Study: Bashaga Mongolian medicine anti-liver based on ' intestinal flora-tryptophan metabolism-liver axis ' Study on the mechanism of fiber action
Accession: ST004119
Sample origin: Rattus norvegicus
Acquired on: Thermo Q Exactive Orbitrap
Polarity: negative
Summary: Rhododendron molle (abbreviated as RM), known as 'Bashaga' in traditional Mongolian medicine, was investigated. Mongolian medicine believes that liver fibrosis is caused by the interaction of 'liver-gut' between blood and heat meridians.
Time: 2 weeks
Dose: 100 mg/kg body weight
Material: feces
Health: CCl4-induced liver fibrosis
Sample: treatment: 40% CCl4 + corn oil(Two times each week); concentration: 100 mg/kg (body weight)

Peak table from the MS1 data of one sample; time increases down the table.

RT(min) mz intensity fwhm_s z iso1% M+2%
1.70 439.0769 8.5e4 15 - - -
1.70 255.0178 8.5e4 19 - - -
1.70 160.0605 7.4e4 23 - - -
1.70 486.0313 7.3e4 13 - - -
1.70 233.0775 7.0e4 17 - - -
1.70 250.9976 6.9e4 15 - - -
1.70 237.0610 6.2e4 28 - - -
1.70 372.1409 5.6e4 9 - - -
1.70 308.9707 5.5e4 17 - - -
1.70 222.0435 5.3e4 9 - - -
1.70 264.9526 5.2e4 13 - - -
1.70 146.0811 4.7e4 11 - - -
1.70 283.9902 4.1e4 15 - - -
1.70 281.0447 3.3e4 15 - - -
1.74 241.0019 4.3e5 11 - - -
1.74 119.0337 3.9e5 19 - - -
1.74 220.0821 2.7e5 13 - - -
1.74 101.0230 2.7e5 19 - - -
1.74 266.0881 2.7e5 15 - - -
1.74 152.9852 2.7e5 15 - - -
1.74 221.0661 2.2e5 15 - - -
1.74 315.0766 1.4e5 6 - - -
1.74 441.0335 1.2e5 11 - - -
1.74 284.0443 1.0e5 17 - - -
1.74 291.0768 9.6e4 9 - - -
1.74 281.0876 9.2e4 15 - - -
1.74 440.0257 8.9e4 17 - - -
1.74 222.9912 8.2e4 15 - - -
1.74 192.9916 8.0e4 13 - - -
1.74 263.0771 7.9e4 11 - - -
1.74 362.9895 7.3e4 13 - - -
1.74 320.0079 7.1e4 13 - - -
1.74 207.0504 6.6e4 13 - - -
1.74 176.9967 5.7e4 13 - - -
1.74 222.0072 5.5e4 15 - - -
1.74 159.9749 3.6e4 19 - - -
1.74 251.0339 3.4e4 13 - - -
1.74 344.0832 3.2e4 13 - - -
1.77 194.9961 4.2e5 9 - - -
1.77 252.0180 3.2e5 19 - - -
1.77 549.1669 3.0e5 11 1 22 -
1.77 445.1309 2.7e5 11 - - -
1.77 503.1615 2.7e5 11 1 19 -
1.77 335.0918 2.5e5 11 1 16 -
1.77 237.0661 2.3e5 9 - - -
1.77 283.1033 2.3e5 9 - - -
1.77 211.0275 2.0e5 13 - - -
1.77 379.1356 2.0e5 9 - - -
1.77 274.1044 1.9e5 13 - - -
1.77 566.1568 1.7e5 13 - - -
1.77 224.0229 1.6e5 17 - - -
1.77 307.0718 1.6e5 11 - - -
1.77 253.0926 1.6e5 9 - - -
1.77 193.0168 1.4e5 11 - - -
1.77 333.1303 1.4e5 11 - - -
1.77 282.0287 1.4e5 17 - - -
1.77 167.0009 1.3e5 11 - - -
1.77 665.2139 1.3e5 9 - - -
1.77 301.1040 1.3e5 11 - - -
1.77 177.0395 1.2e5 15 - - -
1.77 268.0495 1.1e5 13 - - -
1.77 299.0982 1.0e5 11 - - -
1.77 374.0939 1.0e5 13 - - -
1.77 203.0125 1.0e5 13 - - -
1.77 254.0337 9.3e4 15 - - -
1.77 252.0987 9.2e4 11 - - -
1.77 236.0231 8.5e4 11 - - -
1.77 146.0559 8.2e4 9 - - -
1.77 428.1400 7.6e4 11 - - -
1.77 194.0120 7.5e4 17 - - -
1.77 266.0339 7.3e4 11 - - -
1.77 398.1303 6.9e4 13 - - -
1.77 227.1143 6.8e4 26 - - -
1.77 236.0771 6.8e4 13 - - -
1.77 189.0621 6.7e4 9 - - -
1.77 357.1037 6.5e4 17 - - -
1.77 251.0769 6.5e4 17 - - -
1.77 202.0713 6.5e4 19 - - -
1.77 459.1356 6.1e4 13 - - -
1.77 827.2659 6.0e4 11 - - -
1.77 225.0988 5.8e4 13 - - -
1.77 267.0718 5.7e4 11 - - -
1.77 165.9805 5.5e4 9 - - -
1.77 462.1726 5.4e4 9 - - -
1.77 234.0614 5.4e4 17 - - -
1.77 239.0226 5.4e4 13 - - -
1.77 329.0547 5.3e4 9 - - -
1.77 260.0884 5.3e4 17 - - -
1.77 232.0822 5.2e4 21 - - -
1.77 250.0388 5.1e4 11 - - -
1.77 234.0073 5.1e4 11 - - -
1.77 204.0506 4.8e4 11 - - -
1.77 327.0936 4.8e4 11 - - -
1.77 323.0987 4.8e4 15 - - -
1.77 327.1304 4.7e4 9 - - -
1.77 207.0074 4.6e4 15 - - -
1.77 325.0342 4.6e4 11 - - -
1.77 248.0774 4.6e4 15 - - -
1.77 142.0498 4.5e4 15 - - -
1.77 215.0667 4.5e4 9 - - -
1.77 222.0977 4.4e4 11 - - -
1.77 539.1384 4.3e4 9 - - -
1.77 238.0387 4.3e4 15 - - -
1.77 238.0022 4.2e4 11 - - -
1.77 272.0884 4.1e4 11 - - -
1.77 129.0181 4.1e4 23 - - -
1.77 155.0451 4.0e4 9 - - -
1.77 193.0711 4.0e4 9 - - -
1.77 140.0341 3.9e4 19 - - -
1.77 288.9883 3.9e4 11 - - -
1.77 319.1144 3.8e4 13 - - -
1.77 264.0294 3.8e4 9 - - -
1.77 257.1254 3.7e4 13 - - -
1.77 264.1087 3.7e4 13 - - -
1.77 429.1243 3.5e4 13 - - -
1.77 297.0832 3.4e4 9 - - -
1.77 343.9945 3.4e4 9 - - -
1.77 249.0183 3.1e4 17 - - -
1.77 183.0766 3.0e4 13 - - -
1.77 157.9302 3.0e4 23 - - -
1.81 187.1080 5.1e5 11 - - -
1.81 223.1082 4.5e5 13 - - -
1.81 238.1292 4.2e5 9 1 10 -
1.81 203.0666 3.4e5 13 - - -
1.81 220.0392 2.8e5 9 - - -
1.81 217.0824 2.6e5 11 - - -
1.81 182.0562 2.5e5 9 - - -
1.81 311.0984 2.1e5 13 - - -
1.81 243.0983 2.0e5 11 - - -
1.81 305.1353 2.0e5 13 - - -
1.81 519.1563 1.9e5 13 1 18 -
1.81 196.0720 1.6e5 9 - - -
1.81 285.0218 1.6e5 9 - - -
1.81 173.0922 1.5e5 13 - - -
1.81 473.1509 1.4e5 13 - - -
1.81 318.1304 1.4e5 13 - - -
1.81 244.0936 1.3e5 15 - - -
1.81 230.0777 1.2e5 13 - - -
1.81 145.0971 1.1e5 11 - - -
1.81 200.0669 1.1e5 9 - - -
1.81 152.0107 1.0e5 11 - - -
1.81 247.0932 1.0e5 11 - - -
1.81 174.0762 1.0e5 11 - - -
1.81 234.0186 9.6e4 11 - - -
1.81 288.1200 8.6e4 11 - - -
1.81 486.1575 8.6e4 9 - - -
1.81 209.0660 8.5e4 15 - - -
1.81 201.0873 8.3e4 13 - - -
1.81 206.1027 7.9e4 15 - - -
1.81 188.0919 7.8e4 15 - - -
1.81 218.0664 7.0e4 11 - - -
1.81 309.0758 6.8e4 11 - - -
1.81 299.1359 6.8e4 11 - - -
1.81 245.0775 6.3e4 15 - - -
1.81 176.0555 6.1e4 13 - - -
1.81 183.0324 6.0e4 13 - - -
1.81 250.0500 5.8e4 11 - - -
1.81 231.0982 5.8e4 11 - - -
1.81 216.0984 5.8e4 19 - - -
1.81 235.0455 5.7e4 11 - - -
1.81 262.0566 5.3e4 13 - - -
1.81 190.0712 5.3e4 17 - - -
1.81 272.1095 5.2e4 11 - - -
1.81 214.0826 5.2e4 11 - - -
1.81 199.0716 4.9e4 21 - - -
1.81 337.0781 4.9e4 9 - - -
1.81 164.0013 4.9e4 15 - - -
1.81 239.1145 4.9e4 9 - - -
1.81 303.1195 4.7e4 11 - - -
1.81 278.0448 4.5e4 9 - - -
1.81 399.1145 4.2e4 11 - - -
1.81 335.1456 3.9e4 11 - - -
1.81 158.0812 3.5e4 9 - - -
1.81 262.0930 3.5e4 15 - - -
1.81 134.0460 3.2e4 11 - - -
1.81 591.0864 3.1e4 9 - - -
1.81 292.1038 2.9e4 15 - - -
1.84 536.1466 1.3e5 13 - - -
1.84 306.1127 9.8e4 11 - - -
1.84 338.1093 9.2e4 15 - - -
1.88 214.8793 4.0e5 13 - - -
1.88 168.8860 1.5e5 36 - - -
1.88 141.8669 1.5e5 39 - - -
1.88 216.8759 1.0e5 11 - - -
1.88 186.8967 9.0e4 21 - - -
1.88 138.0661 7.4e4 15 - - -
1.88 170.8831 5.9e4 11 - - -
1.88 255.8218 4.1e4 9 - - -
1.88 175.9679 3.2e4 15 - - -
1.92 209.9484 5.6e5 17 1 13 13
1.92 195.9052 3.9e5 38 - - -
1.92 146.9648 3.3e5 41 - - -
1.92 163.9277 1.5e5 41 - - -
1.92 191.9454 1.4e5 56 - - -
1.92 213.9159 8.4e4 37 - - -
1.92 208.9357 7.1e4 38 - - -
1.92 180.9180 5.9e4 37 - - -
1.92 192.9580 4.8e4 35 - - -
1.92 197.8515 4.2e4 12 - - -
1.92 219.8448 3.8e4 41 - - -
1.92 188.8938 3.2e4 11 - - -
1.92 224.8706 3.0e4 27 - - -
1.95 240.9016 2.0e5 37 - - -
1.95 224.9082 1.1e5 37 - - -
1.95 244.8965 7.8e4 33 - - -
1.95 146.9602 7.1e4 69 - - -
1.95 392.0500 3.8e4 35 - - -
1.95 247.8986 3.5e4 23 - - -
1.95 215.8796 3.1e4 10 - - -
1.99 105.0180 5.0e4 25 - - -
1.99 187.8726 3.2e4 27 - - -
2.02 179.9353 9.8e4 54 - - -
2.02 198.9356 6.9e4 54 - - -
2.02 235.8434 5.4e4 52 - - -
2.02 197.9056 4.6e4 23 - - -
2.02 189.8503 4.4e4 52 - - -
2.02 206.8237 3.3e4 31 - - -
2.02 341.8359 3.1e4 17 - - -
2.05 190.9276 3.7e5 58 - - -
2.05 276.8675 3.6e5 33 - - -
2.05 307.8557 2.5e5 51 - - -
2.05 207.9179 1.6e5 41 - - -
2.05 225.9260 1.5e5 37 - - -
2.05 102.9474 1.4e5 60 - - -
2.05 224.9207 1.2e5 54 - - -
2.05 278.8645 1.2e5 31 - - -
2.05 231.9311 1.2e5 71 - - -
2.05 203.8447 8.9e4 51 - - -
2.05 278.8529 8.7e4 47 - - -
2.05 226.9086 7.3e4 35 - - -
2.05 196.8843 7.0e4 54 - - -
2.05 104.9266 6.6e4 52 - - -
2.05 182.9185 6.3e4 37 - - -
2.05 309.8560 6.3e4 35 - - -
2.05 163.9126 6.3e4 48 - - -
2.05 269.9063 6.3e4 33 - - -
2.05 336.8585 5.5e4 27 - - -
2.05 263.8660 5.2e4 29 - - -
2.05 259.8350 4.7e4 50 - - -
2.05 230.8742 4.7e4 33 - - -
2.05 316.7781 4.7e4 17 - - -
2.05 172.8625 4.6e4 31 - - -
2.05 308.8637 4.0e4 29 - - -
2.05 180.8987 3.9e4 37 - - -
2.05 233.8430 3.4e4 33 - - -
2.05 295.8429 3.4e4 31 - - -
2.05 295.8309 3.3e4 31 - - -
2.05 268.5051 3.3e4 14 - - -
2.08 247.8921 2.0e5 27 1 13 26
2.08 259.8774 1.8e5 29 - - -
2.08 231.8822 1.6e5 29 - - -
2.08 258.9015 1.2e5 23 - - -
2.08 146.9223 1.2e5 64 - - -
2.08 216.8803 1.0e5 29 - - -
2.08 127.8690 9.6e4 35 - - -
2.08 286.8964 9.3e4 18 - - -
2.08 234.8553 9.0e4 33 - - -
2.08 324.8458 8.8e4 35 - - -
2.08 303.8864 8.6e4 23 - - -
2.08 241.9110 8.1e4 25 - - -
2.08 239.9029 7.5e4 39 - - -
2.08 187.8497 7.2e4 50 - - -
2.08 215.8680 7.1e4 33 - - -
2.08 278.8410 6.4e4 35 - - -
2.08 233.8555 6.3e4 35 - - -
2.08 242.8871 6.0e4 31 - - -
2.08 148.9177 5.8e4 62 - - -
2.08 261.8748 5.7e4 29 - - -
2.08 161.8488 5.7e4 31 - - -
2.08 362.8751 5.6e4 64 - - -
2.08 163.8459 5.5e4 31 - - -
2.08 214.8918 5.5e4 31 - - -
2.08 245.9027 5.3e4 25 - - -
2.08 217.8650 5.2e4 29 - - -
2.08 233.8793 5.1e4 29 - - -
2.08 197.8889 4.6e4 35 - - -
2.08 326.8463 4.5e4 33 - - -
2.08 320.8861 4.4e4 31 - - -
2.08 257.8563 4.3e4 54 - - -
2.08 176.0343 4.2e4 84 - - -
2.08 209.9182 4.0e4 46 - - -
2.08 338.8589 3.9e4 23 - - -
2.08 250.8457 3.7e4 31 - - -
2.08 152.8938 3.6e4 20 - - -
2.08 291.8835 3.4e4 50 - - -
2.08 183.9123 3.4e4 47 - - -
2.08 232.9389 3.3e4 16 - - -
2.08 305.8604 3.0e4 50 - - -
2.08 249.9287 2.9e4 14 - - -
2.08 274.8585 2.9e4 12 - - -
2.12 205.8390 1.7e5 33 - - -
2.12 189.8653 6.9e4 52 - - -
2.12 246.8949 5.8e4 21 - - -
2.12 178.9149 4.9e4 27 - - -
2.12 192.9280 4.9e4 56 - - -
2.12 163.9403 4.7e4 52 - - -
2.12 177.8438 4.1e4 33 - - -
2.12 351.7910 3.5e4 18 - - -
2.12 118.9973 3.2e4 35 - - -
2.12 228.9041 3.1e4 33 - - -
2.12 165.9079 3.0e4 39 - - -
2.16 133.0130 2.5e5 18 - - -
2.16 153.0216 5.2e4 20 - - -
2.16 188.9119 5.2e4 60 - - -
2.16 246.8636 4.3e4 37 - - -
2.16 115.0024 3.5e4 16 - - -
2.19 174.9551 3.0e5 71 - - -
2.19 207.8360 1.8e5 31 - - -
2.19 125.8719 1.5e5 33 - - -
2.19 187.9409 9.2e4 79 - - -
2.19 218.8758 7.2e4 37 - - -
2.19 217.8534 6.0e4 51 - - -
2.19 229.9154 3.9e4 37 - - -
2.19 144.9421 3.7e4 58 - - -
2.19 248.9213 3.4e4 54 - - -
2.19 246.8860 3.1e4 50 - - -
2.19 241.7930 3.0e4 17 - - -
2.23 210.0876 3.5e5 10 1 13 -
2.23 232.8582 1.2e5 29 - - -
2.23 173.9252 1.1e5 62 - - -
2.23 163.8963 7.0e4 77 - - -
2.23 209.8331 5.9e4 29 - - -
2.23 205.9148 5.5e4 66 - - -
2.23 310.0135 4.7e4 10 - - -
2.23 214.8586 3.4e4 50 - - -
2.23 142.8747 3.4e4 29 - - -
2.23 311.8515 3.0e4 25 - - -
2.26 161.9125 4.4e5 49 - - -
2.26 251.8456 3.8e5 35 - - -
2.26 216.8531 3.1e5 54 - - -
2.26 203.8551 1.0e5 33 - - -
2.26 188.8574 9.2e4 45 - - -
2.26 206.8601 7.7e4 33 - - -
2.26 205.8523 7.1e4 33 - - -
2.26 129.9351 7.0e4 60 - - -
2.26 174.0398 6.9e4 19 - - -
2.26 253.8425 6.1e4 39 - - -
2.26 159.8590 5.8e4 37 - - -
2.26 264.0021 5.5e4 20 - - -
2.26 218.8526 4.3e4 47 - - -
2.26 179.8408 4.2e4 33 - - -
2.26 290.9681 4.2e4 17 - - -
2.26 116.0341 4.1e4 20 - - -
2.26 196.9256 3.4e4 37 - - -
2.26 179.9101 3.2e4 25 - - -
2.26 268.8123 3.1e4 29 - - -
2.29 103.9189 2.5e5 56 - - -
2.29 176.8359 2.0e5 37 - - -
2.29 178.8330 2.0e5 39 - - -
2.29 226.8234 1.9e5 39 - - -
2.29 245.9706 1.5e5 17 - - -
2.29 204.8630 1.0e5 31 - - -
2.29 157.8618 9.8e4 37 - - -
2.29 270.9104 7.8e4 13 - - -
2.29 217.0823 7.8e4 10 - - -
2.29 205.8602 7.2e4 52 - - -
2.29 149.9120 6.4e4 37 - - -
2.29 180.8301 6.0e4 20 - - -
2.29 324.9483 5.5e4 17 - - -
2.29 228.9679 5.1e4 15 - - -
2.29 297.9295 4.9e4 15 - - -
2.29 272.9076 4.4e4 15 - - -
2.29 116.9315 4.1e4 62 - - -
2.29 229.0460 3.4e4 29 - - -
2.29 105.9345 3.2e4 47 - - -
2.29 288.9524 3.1e4 17 - - -
2.33 122.8929 3.7e5 39 - - -
2.33 294.9741 5.8e4 12 - - -
2.33 322.1142 4.7e4 23 - - -
2.33 213.8824 4.7e4 37 - - -
2.33 277.9840 4.7e4 14 - - -
2.33 112.9843 3.8e4 60 - - -
2.33 335.0756 3.6e4 10 - - -
2.33 280.9920 3.5e4 12 - - -
2.33 332.9119 3.5e4 12 - - -
2.33 247.8532 3.4e4 33 - - -
2.33 303.0048 3.1e4 18 - - -
2.33 295.9821 3.0e4 10 - - -
2.33 289.9271 3.0e4 12 - - -
2.33 349.9144 3.0e4 14 - - -
2.36 262.0018 3.8e5 14 1 7 -
2.36 278.9919 1.6e5 14 - - -
2.36 260.9939 1.2e5 16 - - -
2.36 297.9824 1.2e5 14 - - -
2.36 124.8899 1.2e5 41 - - -
2.36 215.9959 8.9e4 14 - - -
2.36 267.9553 6.7e4 12 - - -
2.36 315.9214 6.6e4 16 - - -
2.36 172.0057 5.3e4 12 - - -
2.36 378.9291 5.2e4 16 - - -
2.36 332.9240 5.2e4 12 - - -
2.36 106.9423 4.8e4 20 - - -
2.36 218.0116 4.5e4 18 - - -
2.36 220.8338 4.3e4 41 - - -
2.36 250.9842 4.2e4 11 - - -
2.36 198.9934 4.0e4 12 - - -
2.36 251.9729 3.9e4 12 - - -
2.36 217.9962 3.9e4 14 - - -
2.36 299.9778 3.8e4 12 - - -
2.36 304.9838 3.7e4 14 - - -
